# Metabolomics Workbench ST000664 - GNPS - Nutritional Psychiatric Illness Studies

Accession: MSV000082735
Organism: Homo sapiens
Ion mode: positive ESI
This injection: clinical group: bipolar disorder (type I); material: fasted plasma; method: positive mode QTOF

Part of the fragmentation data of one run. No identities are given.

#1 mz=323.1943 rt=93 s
strong (>30%): 323.1964
medium (5-30%): 59.0618 152.1054 159.0397 222.7900 222.8943 227.1735 229.7446 262.9875 270.2366

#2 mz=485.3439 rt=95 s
strong (>30%): 425.1431 450.3582 468.3787 485.3499
medium (5-30%): 195.0316 252.1932 304.8885 324.3121 359.2227 432.3622

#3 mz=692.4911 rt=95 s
strong (>30%): 498.3450 692.4952
medium (5-30%): 496.3430 497.3432 518.3359 632.2662 675.4727
weak (<5%): 184.0716 305.2513 480.3344

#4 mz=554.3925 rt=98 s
strong (>30%): 496.3386
medium (5-30%): 184.0734 478.3276 554.3893
weak (<5%): 104.1077

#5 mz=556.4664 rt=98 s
strong (>30%): 371.2277 498.3451 521.4193 539.4233
medium (5-30%): 89.0606 133.0859 177.1120 391.3580 497.3408 503.4060

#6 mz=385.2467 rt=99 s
strong (>30%): 59.0628 385.2425
medium (5-30%): 350.3026
weak (<5%): 159.1170 217.0077 217.0238 324.9444 368.3151

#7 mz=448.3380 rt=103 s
strong (>30%): 389.2699 448.3419
medium (5-30%): 133.0861 195.0361 196.0410 254.0930 340.2080 348.7270 372.0579 390.0709

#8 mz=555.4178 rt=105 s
strong (>30%): 497.3426
medium (5-30%): 184.0732 479.3298 496.3415
weak (<5%): 185.0761

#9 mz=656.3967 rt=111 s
strong (>30%): 656.3983
medium (5-30%): 100.1107 557.2905 596.2744 639.2776
weak (<5%): 119.0850 421.1952 559.4130 596.3072 620.3311

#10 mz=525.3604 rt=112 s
strong (>30%): 59.0643 104.1101 184.0763 185.0774 186.0787 507.3584
medium (5-30%): 86.0949 105.1089 196.0380 359.1810

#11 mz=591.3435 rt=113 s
strong (>30%): 591.3423
medium (5-30%): 59.0627 494.4449 533.3461 533.3817 555.4562 573.4527 574.4489
weak (<5%): 195.0275 403.2281

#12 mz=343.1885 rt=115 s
strong (>30%): 105.0295 149.0191 163.0783 238.9971 240.2317 326.3086
medium (5-30%): 59.0643 119.0195 193.0516 195.0340
